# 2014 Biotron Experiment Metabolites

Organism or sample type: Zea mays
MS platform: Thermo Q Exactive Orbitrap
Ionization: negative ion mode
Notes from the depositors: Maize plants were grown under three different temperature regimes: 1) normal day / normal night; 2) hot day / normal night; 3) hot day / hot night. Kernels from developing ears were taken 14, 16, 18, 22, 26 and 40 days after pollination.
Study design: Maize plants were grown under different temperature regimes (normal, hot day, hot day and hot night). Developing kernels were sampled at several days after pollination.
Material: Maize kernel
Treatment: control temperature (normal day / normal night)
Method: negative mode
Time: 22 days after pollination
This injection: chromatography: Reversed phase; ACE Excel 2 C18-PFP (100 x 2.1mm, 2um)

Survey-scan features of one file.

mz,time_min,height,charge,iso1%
214.0330,0.83,1.0e6,-,-
490.1766,0.83,9.9e5,1,19
441.0647,0.83,9.9e5,-,-
496.1074,0.83,5.9e5,-,-
441.1023,0.83,4.7e5,1,12
401.0935,0.84,1.3e6,1,16
174.0881,0.84,1.3e6,-,-
389.1305,0.84,7.9e5,1,16
166.9748,0.85,2.5e6,1,4
146.0646,0.85,9.8e5,-,-
343.1245,0.85,6.4e5,1,11
174.9558,0.85,4.3e5,-,-
526.1184,0.85,7.0e5,-,-
359.1192,0.85,5.2e5,-,-
488.1624,0.86,1.5e7,1,18
431.1040,0.86,8.6e6,1,15
487.1779,0.86,7.0e6,1,17
565.0472,0.86,1.6e6,1,16
221.0300,0.86,1.3e6,1,10
385.0991,0.86,1.1e6,-,-
473.1623,0.86,9.0e5,-,-
446.1511,0.86,9.0e5,-,-
460.1669,0.86,7.6e5,-,-
509.0903,0.86,6.6e5,-,-
417.1247,0.86,8.9e5,-,-
404.1039,0.86,8.6e5,-,-
507.1564,0.86,7.4e5,1,23
474.1815,0.86,4.6e5,-,-
477.1455,0.86,4.3e5,-,-
795.1923,0.87,9.7e5,2,53
549.1661,0.87,6.5e5,1,24
806.7056,0.87,5.8e5,2,65
714.1678,0.87,5.7e5,2,48
341.1082,0.88,8.2e7,1,14
491.1605,0.88,2.6e6,1,17
209.0662,0.88,2.4e6,1,8
447.1361,0.88,2.1e6,1,18
533.1708,0.88,1.9e6,1,24
609.1891,0.88,1.7e6,1,25
267.0719,0.88,1.5e6,1,11
402.9940,0.88,1.5e6,1,14
624.1371,0.88,1.4e6,2,49
551.1829,0.88,1.0e6,1,21
382.1345,0.88,8.6e5,-,-
473.1479,0.88,6.2e5,-,-
635.6484,0.88,5.7e5,2,54
545.2202,0.88,5.1e5,1,24
387.3165,0.88,5.0e5,-,-
387.1142,0.88,3.3e8,1,14
683.2254,0.88,2.8e7,1,26
439.0862,0.88,1.5e7,1,14
729.2294,0.88,6.5e6,1,31
519.1570,0.88,5.4e6,1,24
521.1718,0.88,4.2e6,1,20
502.1782,0.88,2.5e6,1,21
160.0614,0.88,1.2e6,1,10
426.0219,0.88,7.4e5,-,-
571.1271,0.88,4.3e5,-,-
377.0855,0.89,1.9e7,1,13
428.1405,0.89,1.4e6,1,26
815.2658,0.89,6.3e5,1,41
386.9111,0.89,4.6e5,-,-
474.1465,0.89,4.3e6,1,19
191.0557,0.89,1.2e6,-,-
719.2011,0.90,1.4e6,1,32
781.2019,0.90,1.4e6,1,26
601.1375,0.90,9.6e5,1,30
471.0747,0.90,5.8e6,1,16
455.1012,0.90,5.6e6,1,16
665.1458,0.90,1.2e6,1,22
813.1936,0.90,7.5e5,1,33
751.2125,0.90,5.4e5,1,34
767.1867,0.90,5.3e5,-,-
461.0473,0.90,5.0e5,-,-
89.0240,0.91,1.7e6,-,-
87.0083,0.91,9.1e5,-,-
104.0350,0.91,5.2e5,-,-
323.0281,0.92,2.4e6,1,12
128.9596,0.92,8.3e5,-,-
91.0032,0.92,5.8e6,1,3
145.0616,0.92,3.9e6,1,6
131.0462,0.92,5.3e5,-,-
523.0474,0.92,5.1e5,1,18
193.0715,0.92,4.4e5,-,-
105.0190,0.92,4.2e5,-,-
96.9692,0.93,2.5e6,-,-
195.0329,0.93,1.3e6,1,8
113.0243,0.93,6.9e5,-,-
101.0240,0.93,6.9e5,-,-
217.0483,0.94,1.9e6,1,7
215.0328,0.94,1.6e6,1,8
96.9597,0.94,7.8e5,-,-
295.0647,0.94,4.6e5,1,13
91.0031,0.94,5.6e6,-,-
507.0728,0.94,6.3e5,-,-
510.1435,0.94,5.3e5,-,-
409.0955,0.94,4.2e5,-,-
149.0452,0.95,1.7e6,-,-
163.0609,0.96,6.9e5,1,10
276.9883,0.96,6.8e5,1,7
